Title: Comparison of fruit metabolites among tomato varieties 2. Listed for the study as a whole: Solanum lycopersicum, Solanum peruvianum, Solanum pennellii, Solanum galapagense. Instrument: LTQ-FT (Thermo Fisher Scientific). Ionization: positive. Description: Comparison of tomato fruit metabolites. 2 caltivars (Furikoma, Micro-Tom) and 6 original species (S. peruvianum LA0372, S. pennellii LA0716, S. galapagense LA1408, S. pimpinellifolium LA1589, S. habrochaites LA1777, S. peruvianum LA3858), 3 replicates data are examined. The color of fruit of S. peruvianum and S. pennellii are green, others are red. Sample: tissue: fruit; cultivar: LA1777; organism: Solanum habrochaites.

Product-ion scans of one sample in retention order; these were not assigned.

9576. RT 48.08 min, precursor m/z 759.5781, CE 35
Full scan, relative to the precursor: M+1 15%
281.231  36 / 307.261  11 / 359.803  21 / 441.891  18 / 450.389  28 / 469.292  17
478.215  20 / 479.415  66 / 496.213  49 / 497.058  12 / 502.735  50 / 503.553  100
522.804  29 / 524.286  11 / 545.408  16 / 547.702  40 / 575.785  50 / 593.393  8
618.506  21 / 646.565  14 / 716.359  48 / 740.604  12

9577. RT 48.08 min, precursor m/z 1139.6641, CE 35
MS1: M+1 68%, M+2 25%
1010.500  3 / 1053.500  3 / 1081.569  100 / 1082.607  4 / 1111.612  3 / 1121.555  36

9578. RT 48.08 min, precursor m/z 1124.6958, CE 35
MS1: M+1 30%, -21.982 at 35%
995.537  5 / 1038.603  4 / 1066.510  100 / 1067.689  3 / 1096.594  4 / 1105.964  3
1106.640  22

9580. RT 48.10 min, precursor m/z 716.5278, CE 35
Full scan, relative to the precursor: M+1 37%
575.432  100

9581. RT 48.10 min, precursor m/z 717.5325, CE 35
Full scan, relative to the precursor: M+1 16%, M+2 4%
576.397  100

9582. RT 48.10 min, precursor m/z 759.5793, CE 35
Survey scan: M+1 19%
281.344  11 / 315.374  15 / 328.280  12 / 470.302  26 / 478.426  20 / 496.355  85
497.335  26 / 502.393  85 / 503.528  100 / 520.458  13 / 521.450  40 / 546.617  9
574.334  11 / 575.439  52 / 613.143  14 / 639.093  7 / 669.134  11 / 700.466  35
714.841  11 / 716.391  37 / 717.729  13 / 741.281  12

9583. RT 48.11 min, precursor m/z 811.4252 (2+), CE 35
456.406  3 / 666.402  15 / 671.700  3 / 680.354  59 / 681.382  3 / 722.820  10
723.527  5 / 728.223  6 / 736.755  100 / 737.506  36 / 788.430  18 / 793.396  5
794.089  8 / 995.521  3 / 1065.367  4 / 1066.470  9 / 1137.493  2 / 1164.561  9
1165.541  17 / 1166.565  5 / 1221.536  5 / 1222.575  8

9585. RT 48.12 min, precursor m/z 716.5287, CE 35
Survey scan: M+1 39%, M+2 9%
575.402  100

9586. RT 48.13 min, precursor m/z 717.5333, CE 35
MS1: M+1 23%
576.336  100

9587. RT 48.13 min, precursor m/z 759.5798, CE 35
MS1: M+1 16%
248.203  13 / 305.073  17 / 415.020  11 / 469.271  36 / 478.141  61 / 479.064  16
496.503  84 / 497.529  31 / 499.132  15 / 502.476  100 / 503.457  38 / 520.356  16
569.176  19 / 575.484  22 / 586.531  16 / 618.447  21 / 658.932  16 / 680.079  10
697.240  29 / 702.407  32 / 728.441  29 / 741.709  19

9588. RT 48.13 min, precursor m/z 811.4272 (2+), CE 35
666.227  11 / 666.906  3 / 680.232  50 / 681.034  14 / 722.809  11 / 723.576  4
728.104  6 / 736.763  100 / 737.485  32 / 788.292  14 / 788.998  9 / 793.640  8
794.438  3 / 802.135  4 / 995.394  3 / 1065.481  5 / 1066.420  6 / 1164.506  7
1165.541  19 / 1166.488  4 / 1221.476  3 / 1222.572  8

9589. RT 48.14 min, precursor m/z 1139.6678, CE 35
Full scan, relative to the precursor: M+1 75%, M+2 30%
1010.517  5 / 1053.523  3 / 1081.586  100 / 1082.593  4 / 1111.543  3 / 1121.531  41

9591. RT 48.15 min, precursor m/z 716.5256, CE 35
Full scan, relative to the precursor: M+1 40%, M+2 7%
575.504  100

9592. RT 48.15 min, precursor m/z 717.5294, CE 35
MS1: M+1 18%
575.574  13 / 576.473  100

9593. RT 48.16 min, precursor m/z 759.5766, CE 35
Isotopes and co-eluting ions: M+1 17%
319.020  23 / 320.179  5 / 326.889  7 / 335.406  9 / 356.357  15 / 469.460  5
478.224  92 / 479.452  19 / 491.355  5 / 496.253  57 / 497.115  27 / 497.759  9
502.283  100 / 503.308  7 / 554.152  21 / 573.365  6 / 575.287  38 / 576.368  13
640.461  11 / 661.386  5 / 669.243  5 / 717.239  8

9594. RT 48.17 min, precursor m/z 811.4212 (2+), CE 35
666.181  11 / 680.216  51 / 680.975  15 / 722.830  13 / 728.079  6 / 736.716  100
737.442  26 / 788.276  18 / 789.003  7 / 793.222  6 / 793.873  6 / 802.038  4
994.473  3 / 995.433  4 / 1065.458  5 / 1066.408  7 / 1164.532  11 / 1165.520  17
1166.520  5 / 1221.528  4 / 1222.538  8 / 1223.524  3

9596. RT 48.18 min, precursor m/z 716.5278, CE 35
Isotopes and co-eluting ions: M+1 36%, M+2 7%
575.444  100

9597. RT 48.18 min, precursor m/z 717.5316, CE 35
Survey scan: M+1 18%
576.354  100

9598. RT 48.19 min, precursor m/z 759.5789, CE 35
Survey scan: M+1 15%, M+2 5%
227.160  6 / 282.059  6 / 378.214  8 / 382.414  11 / 422.032  10 / 438.117  8
444.312  8 / 461.966  12 / 478.298  21 / 479.253  11 / 496.422  65 / 497.243  29
502.473  100 / 503.503  16 / 520.267  11 / 549.544  7 / 575.247  12 / 617.746  8
618.597  5 / 619.259  5 / 713.553  6 / 741.643  6

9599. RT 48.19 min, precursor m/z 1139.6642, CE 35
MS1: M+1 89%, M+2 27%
1010.453  5 / 1053.576  3 / 1081.506  100 / 1082.508  4 / 1111.577  3 / 1121.592  37

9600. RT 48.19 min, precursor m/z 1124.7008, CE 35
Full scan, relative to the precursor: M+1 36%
994.643  3 / 995.567  9 / 1038.648  4 / 1062.518  3 / 1065.904  44 / 1066.672  100
1067.672  4 / 1096.715  4 / 1105.804  8 / 1106.645  29

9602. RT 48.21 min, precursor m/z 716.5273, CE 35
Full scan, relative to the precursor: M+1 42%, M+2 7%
575.430  100

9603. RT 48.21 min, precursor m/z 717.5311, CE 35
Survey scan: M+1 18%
575.505  11 / 576.412  100

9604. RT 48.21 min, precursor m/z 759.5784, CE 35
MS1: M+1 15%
221.114  9 / 265.184  3 / 311.137  10 / 336.971  5 / 444.093  3 / 478.409  17
479.441  9 / 496.199  68 / 497.349  29 / 502.315  100 / 503.319  31 / 504.163  4
508.142  12 / 520.306  20 / 539.143  3 / 544.665  4 / 575.648  9 / 576.664  7
577.335  5 / 605.226  4 / 617.596  5 / 647.409  6

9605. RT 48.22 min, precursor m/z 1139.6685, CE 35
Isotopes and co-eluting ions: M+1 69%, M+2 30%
1010.507  4 / 1053.658  3 / 1081.526  100 / 1082.484  4 / 1111.597  3 / 1121.558  38

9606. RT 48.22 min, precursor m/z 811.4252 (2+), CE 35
308.318  4 / 658.017  3 / 666.169  9 / 667.056  7 / 679.887  14 / 680.501  48
722.823  12 / 728.135  8 / 736.803  100 / 737.553  29 / 788.514  26 / 793.715  13
801.809  3 / 994.400  3 / 995.449  3 / 1065.533  4 / 1066.534  7 / 1164.467  7
1165.511  21 / 1166.636  6 / 1221.427  4 / 1222.484  9

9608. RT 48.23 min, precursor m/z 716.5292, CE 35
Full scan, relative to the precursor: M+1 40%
575.420  100

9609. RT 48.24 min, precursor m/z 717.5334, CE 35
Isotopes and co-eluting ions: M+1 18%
575.581  14 / 576.448  100

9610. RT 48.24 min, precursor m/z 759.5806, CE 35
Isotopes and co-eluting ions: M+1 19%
328.212  24 / 341.330  17 / 348.341  10 / 367.391  16 / 419.253  12 / 479.442  12
492.920  12 / 496.437  65 / 497.294  45 / 502.382  100 / 503.473  43 / 504.320  11
520.159  7 / 527.474  8 / 574.577  17 / 575.772  46 / 618.935  10 / 641.611  24
657.472  7 / 669.540  7 / 691.581  8 / 741.759  37

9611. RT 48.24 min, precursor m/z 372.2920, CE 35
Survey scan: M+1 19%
117.869  4 / 178.054  4 / 188.996  4 / 193.223  7 / 217.264  10 / 279.178  11
286.284  21 / 291.295  3 / 296.357  8 / 297.315  29 / 312.820  10 / 315.288  23
327.077  24 / 330.393  7 / 337.125  8 / 340.253  3 / 340.946  3 / 351.917  3
352.963  11 / 354.249  100 / 360.440  22 / 368.296  11

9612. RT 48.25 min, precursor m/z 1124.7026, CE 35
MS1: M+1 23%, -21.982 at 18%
864.638  2 / 994.604  5 / 995.542  7 / 1038.652  4 / 1065.568  54 / 1066.617  100
1067.640  3 / 1096.628  4 / 1105.656  13 / 1106.638  27

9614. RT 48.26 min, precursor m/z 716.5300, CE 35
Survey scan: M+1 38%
575.454  100

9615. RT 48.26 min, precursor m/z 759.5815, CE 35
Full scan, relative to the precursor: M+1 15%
282.151  28 / 329.002  23 / 419.927  16 / 478.500  28 / 479.316  65 / 496.356  44
497.383  40 / 501.298  16 / 502.285  89 / 503.483  100 / 520.508  18 / 526.842  16
569.167  14 / 575.440  15 / 576.432  14 / 606.534  11 / 632.093  10 / 661.354  17
671.448  23 / 687.215  15 / 713.589  13 / 715.496  17

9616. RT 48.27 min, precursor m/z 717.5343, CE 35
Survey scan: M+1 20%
576.359  100

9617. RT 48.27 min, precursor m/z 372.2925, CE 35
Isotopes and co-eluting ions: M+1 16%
106.948  33 / 115.050  10 / 145.066  23 / 177.230  5 / 197.156  20 / 239.193  12
281.176  40 / 295.225  13 / 311.308  16 / 313.128  11 / 315.907  16 / 327.144  6
341.138  100 / 342.266  14 / 344.228  51 / 349.302  25 / 352.666  12 / 355.313  52
358.298  12

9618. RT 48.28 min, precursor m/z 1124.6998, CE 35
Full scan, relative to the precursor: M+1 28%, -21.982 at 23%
864.597  2 / 995.562  7 / 1038.649  3 / 1065.492  9 / 1066.575  100 / 1067.553  4
1096.588  4 / 1105.920  3 / 1106.656  24

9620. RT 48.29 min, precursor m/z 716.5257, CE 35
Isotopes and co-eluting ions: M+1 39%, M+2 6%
575.443  100

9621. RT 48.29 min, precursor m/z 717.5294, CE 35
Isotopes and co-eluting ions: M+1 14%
575.947  44 / 576.621  100

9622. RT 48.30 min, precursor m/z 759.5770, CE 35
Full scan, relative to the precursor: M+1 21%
281.303  11 / 282.179  18 / 307.297  10 / 333.278  5 / 405.194  19 / 422.510  17
434.917  12 / 477.366  5 / 479.380  15 / 496.224  49 / 497.102  27 / 502.360  100
503.244  11 / 527.081  31 / 551.299  25 / 575.113  9 / 576.807  7 / 595.295  6
603.390  7 / 616.728  43 / 645.378  14 / 647.546  14

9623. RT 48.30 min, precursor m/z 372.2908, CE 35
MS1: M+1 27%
148.104  34 / 152.100  18 / 177.069  24 / 202.164  14 / 263.118  10 / 283.268  81
287.181  6 / 292.077  14 / 297.043  21 / 312.210  19 / 313.039  34 / 326.278  7
327.123  46 / 344.939  71 / 352.206  11 / 354.117  100 / 354.981  17 / 356.096  6
358.168  29 / 361.217  25

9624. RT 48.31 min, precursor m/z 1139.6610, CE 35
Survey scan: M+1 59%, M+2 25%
1010.504  4 / 1053.528  3 / 1081.521  100 / 1082.577  4 / 1111.536  2 / 1121.598  39

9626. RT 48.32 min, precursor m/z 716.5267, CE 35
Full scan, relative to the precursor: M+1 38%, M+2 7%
575.513  100

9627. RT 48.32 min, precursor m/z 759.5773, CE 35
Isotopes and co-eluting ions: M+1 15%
321.110  12 / 342.021  14 / 354.966  27 / 429.846  47 / 479.400  12 / 496.493  70
497.296  38 / 498.886  16 / 502.417  100 / 503.505  47 / 519.376  17 / 520.238  15
523.385  8 / 546.693  10 / 573.712  8 / 576.542  21 / 648.948  10 / 687.337  19
701.658  9 / 702.481  9 / 724.590  21 / 741.505  18

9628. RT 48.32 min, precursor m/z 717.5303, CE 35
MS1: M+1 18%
575.581  13 / 576.437  100

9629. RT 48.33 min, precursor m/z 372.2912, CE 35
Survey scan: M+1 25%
111.038  13 / 115.049  3 / 130.002  4 / 227.017  7 / 236.875  22 / 255.058  7
261.752  6 / 295.242  4 / 296.205  20 / 297.267  32 / 310.893  20 / 319.259  5
337.349  30 / 341.323  14 / 345.297  18 / 351.170  13 / 354.258  100 / 355.245  88
356.155  23 / 358.276  3 / 360.357  32 / 366.226  7

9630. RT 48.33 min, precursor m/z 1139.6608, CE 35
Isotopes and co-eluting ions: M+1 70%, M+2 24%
1010.621  5 / 1053.517  2 / 1081.480  100 / 1082.581  6 / 1111.560  3 / 1121.557  40

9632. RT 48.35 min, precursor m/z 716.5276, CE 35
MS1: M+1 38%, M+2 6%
575.386  100

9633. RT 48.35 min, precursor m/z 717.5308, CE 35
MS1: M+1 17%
575.647  24 / 576.493  100

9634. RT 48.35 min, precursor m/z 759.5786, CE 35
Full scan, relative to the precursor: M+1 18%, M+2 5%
266.174  15 / 271.186  10 / 298.227  10 / 324.925  16 / 342.182  15 / 478.766  84
479.558  29 / 496.121  100 / 497.333  71 / 502.451  96 / 503.479  76 / 520.237  19
521.234  19 / 617.876  10 / 633.443  10 / 699.168  33 / 703.206  21 / 715.408  33
716.951  17 / 728.304  10 / 740.592  37 / 744.374  22

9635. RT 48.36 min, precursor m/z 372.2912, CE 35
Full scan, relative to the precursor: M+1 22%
143.886  50 / 145.071  15 / 221.039  31 / 236.049  29 / 248.208  57 / 269.172  22
285.073  42 / 300.376  34 / 311.269  100 / 313.367  52 / 314.208  20 / 316.186  83
323.374  21 / 351.896  63 / 355.248  32 / 356.059  98 / 357.408  77 / 358.260  56

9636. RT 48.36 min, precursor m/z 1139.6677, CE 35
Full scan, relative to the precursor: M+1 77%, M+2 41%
1010.518  4 / 1053.573  3 / 1081.548  100 / 1082.604  5 / 1111.651  3 / 1121.575  40
1122.671  2

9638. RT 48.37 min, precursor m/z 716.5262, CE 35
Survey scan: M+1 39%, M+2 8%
575.430  100

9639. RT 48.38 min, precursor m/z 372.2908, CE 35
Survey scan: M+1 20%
181.135  13 / 198.155  6 / 210.200  9 / 225.088  6 / 237.984  11 / 243.249  30
258.017  22 / 260.937  9 / 272.742  18 / 289.292  4 / 292.293  9 / 295.244  5
297.224  79 / 310.321  15 / 311.312  15 / 314.085  12 / 330.225  16 / 336.970  5
341.390  29 / 354.343  100 / 355.289  21 / 356.212  46

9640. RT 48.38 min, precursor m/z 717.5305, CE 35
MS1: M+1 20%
575.588  12 / 576.457  100

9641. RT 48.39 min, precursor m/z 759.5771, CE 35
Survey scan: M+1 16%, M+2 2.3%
237.154  11 / 250.098  9 / 259.296  7 / 341.099  6 / 342.223  11 / 348.665  12
419.364  8 / 429.831  18 / 442.096  7 / 478.438  46 / 479.527  18 / 480.705  7
496.201  100 / 497.260  27 / 502.352  35 / 503.477  36 / 533.220  5 / 576.239  20
600.879  6 / 614.152  10 / 665.802  10 / 715.294  6

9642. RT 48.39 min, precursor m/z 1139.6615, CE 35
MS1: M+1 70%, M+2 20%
1010.472  4 / 1053.544  3 / 1081.547  100 / 1082.498  4 / 1111.565  3 / 1121.541  40

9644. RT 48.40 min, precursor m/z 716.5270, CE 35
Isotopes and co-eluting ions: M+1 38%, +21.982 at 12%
575.404  100

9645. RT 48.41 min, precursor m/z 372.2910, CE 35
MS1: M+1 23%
107.124  9 / 131.128  9 / 144.020  5 / 145.893  9 / 236.175  4 / 241.115  5
251.266  11 / 259.203  4 / 278.256  7 / 283.338  65 / 295.332  12 / 297.362  10
299.980  7 / 326.119  28 / 327.164  4 / 343.824  34 / 351.141  42 / 352.300  4
354.696  100 / 355.379  21 / 356.156  8 / 359.885  7

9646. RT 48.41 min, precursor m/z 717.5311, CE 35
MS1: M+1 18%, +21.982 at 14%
575.585  13 / 576.450  100

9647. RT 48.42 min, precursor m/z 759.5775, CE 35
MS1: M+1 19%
281.244  52 / 319.376  16 / 320.330  21 / 325.210  50 / 342.083  18 / 355.209  7
438.498  14 / 447.100  7 / 489.740  64 / 496.360  100 / 497.324  52 / 503.397  82
550.368  41 / 555.463  14 / 559.117  40 / 573.498  49 / 574.614  97 / 615.677  37
618.638  71 / 696.099  43 / 741.099  54

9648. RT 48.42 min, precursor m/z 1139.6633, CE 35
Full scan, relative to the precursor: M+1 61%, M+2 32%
1010.501  5 / 1053.608  2 / 1081.546  100 / 1082.501  3 / 1111.543  3 / 1121.602  40

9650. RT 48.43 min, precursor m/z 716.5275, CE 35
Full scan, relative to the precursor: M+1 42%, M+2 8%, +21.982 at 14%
575.417  100

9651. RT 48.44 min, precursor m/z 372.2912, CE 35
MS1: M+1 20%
127.112  18 / 129.072  7 / 133.156  6 / 162.056  6 / 190.182  15 / 213.043  8
223.927  12 / 228.152  25 / 267.058  5 / 298.314  10 / 303.222  5 / 314.239  19
316.228  6 / 327.320  55 / 330.319  11 / 330.929  12 / 335.254  11 / 341.280  20
343.365  19 / 350.269  34 / 354.371  100 / 355.294  60
